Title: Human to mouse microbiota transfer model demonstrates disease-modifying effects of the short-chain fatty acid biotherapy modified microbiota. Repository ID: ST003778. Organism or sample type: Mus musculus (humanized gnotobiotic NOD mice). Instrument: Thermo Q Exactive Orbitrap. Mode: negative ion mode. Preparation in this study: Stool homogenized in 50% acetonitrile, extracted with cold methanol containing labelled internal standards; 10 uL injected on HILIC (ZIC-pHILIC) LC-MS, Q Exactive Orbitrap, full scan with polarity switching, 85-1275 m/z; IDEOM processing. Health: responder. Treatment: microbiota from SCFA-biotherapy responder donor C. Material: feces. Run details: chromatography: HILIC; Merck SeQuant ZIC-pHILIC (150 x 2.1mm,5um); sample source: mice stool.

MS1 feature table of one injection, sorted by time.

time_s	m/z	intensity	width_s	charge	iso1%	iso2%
985	325.0923	3.3e5	14	-	-	-
985	437.1408	2.4e5	20	-	-	-
986	315.1306	2.0e6	19	1	14	-
986	178.0718	7.0e5	16	-	-	-
986	300.0123	4.0e5	15	-	-	-
986	130.5246	3.1e5	18	-	-	-
987	260.1247	8.6e5	16	1	11	-
987	381.2137	7.0e5	18	1	21	-
987	221.9717	4.1e5	18	-	-	-
988	260.0342	1.1e6	15	1	11	9
990	276.0720	1.9e6	23	1	11	-
990	122.0245	6.0e5	18	-	-	-
991	327.0828	1.9e6	16	1	15	-
992	314.0282	2.8e5	14	-	-	-
992	376.1723	2.5e5	15	-	-	-
993	295.1295	5.4e5	14	1	16	-
993	322.0772	5.4e5	19	-	-	-
993	323.1455	3.0e5	17	-	-	-
994	367.1979	9.3e5	16	-	-	-
994	261.1452	6.8e5	17	1	13	-
994	713.4726	6.7e5	122	-	-	-
994	161.0088	3.4e5	13	-	-	-
994	303.1310	3.2e5	14	-	-	-
995	290.0877	1.5e6	18	1	14	-
995	274.1044	6.6e5	21	-	-	-
996	187.0245	6.9e5	15	-	-	-
996	203.0670	3.2e5	16	-	-	-
997	132.9947	3.9e5	12	-	-	-
998	90.9712	1.6e6	80	-	-	-
998	133.0246	4.5e5	14	-	-	-
998	222.8847	2.7e5	56	-	-	-
999	353.0714	9.4e5	36	-	-	-
999	274.1404	4.1e5	19	-	-	-
1000	156.9387	5.9e5	64	-	-	-
1000	331.1256	5.3e5	19	-	-	-
1000	177.9311	2.6e5	33	-	-	-
1001	138.9413	1.0e6	85	-	-	-
1001	162.9473	1.0e6	64	-	-	-
1001	170.9697	3.4e5	15	-	-	-
1001	89.0242	2.7e5	38	-	-	-
1001	176.9859	2.5e5	13	-	-	-
1002	280.0127	2.4e6	14	-	-	-
1002	260.0411	6.2e5	12	1	12	-
1003	182.9310	1.1e6	81	-	-	-
1003	139.5027	9.3e5	14	-	-	-
1003	260.9052	8.5e5	45	-	-	-
1003	216.9154	7.1e5	46	-	-	-
1003	217.0046	6.0e5	12	-	-	-
1003	298.8613	4.1e5	36	-	-	-
1003	219.9917	3.0e5	13	-	-	-
1003	238.8871	3.0e5	55	-	-	-
1004	220.8868	1.7e6	55	-	-	-
1004	154.9152	1.2e6	47	-	-	-
1004	204.9129	4.6e5	83	-	-	-
1005	198.9049	2.4e6	46	-	-	-
1005	90.9715	1.3e6	5	-	-	-
1005	276.8532	3.3e5	42	-	-	-
1005	317.9686	2.7e5	15	-	-	-
1007	255.0749	3.1e5	13	-	-	-
1008	236.8608	2.3e6	39	1	3	21
1008	172.9168	1.5e6	83	-	-	-
1009	320.8442	2.5e5	40	-	-	-
1010	487.3048	1.6e6	177	1	32	38
1010	193.0350	1.4e6	39	-	-	-
1010	254.8615	4.3e5	52	-	-	-
1010	336.8180	4.1e5	26	-	-	-
1010	677.4954	3.9e5	69	-	-	-
1010	97.9836	2.5e5	63	-	-	-
1010	217.1190	1.7e6	14	1	11	-
1010	145.0140	3.1e5	13	-	-	-
1011	118.9574	1.3e6	69	-	-	-
1011	200.9029	3.7e5	45	-	-	-
1011	161.9522	3.3e5	52	-	-	-
1011	194.9966	3.1e5	12	-	-	-
1011	283.0810	3.1e5	13	-	-	-
1012	279.0168	6.3e5	22	-	-	-
1012	715.4712	3.2e5	110	-	-	-
1013	245.1251	1.8e6	15	1	12	-
1014	446.1883	2.8e5	17	-	-	-
1015	739.4966	3.3e5	90	-	-	-
1015	235.0026	2.4e5	13	-	-	-
1016	224.0560	8.8e5	17	1	11	-
1016	217.0350	5.3e5	19	-	-	-
1017	451.3281	1.2e6	85	-	-	-
1017	200.9416	7.6e5	82	-	-	-
1017	544.1873	5.8e5	27	-	-	-
1017	394.1834	4.9e5	23	1	25	-
1017	241.0021	3.6e5	14	-	-	-
1017	360.1341	3.4e5	17	-	-	-
1017	275.0882	3.3e5	16	-	-	-
1018	287.0520	7.6e5	19	-	-	-
1018	513.3282	6.1e5	100	-	-	-
1019	253.0384	2.3e6	16	1	8	-
1019	247.1296	6.0e5	27	-	-	-
1019	327.1075	3.2e5	11	-	-	-
1019	714.4756	3.1e5	115	-	-	-
1019	290.1552	2.9e5	15	-	-	-
1020	503.1607	1.0e6	44	1	22	-
1021	289.1514	2.2e6	16	-	-	-
1021	307.0714	1.5e6	17	1	12	-
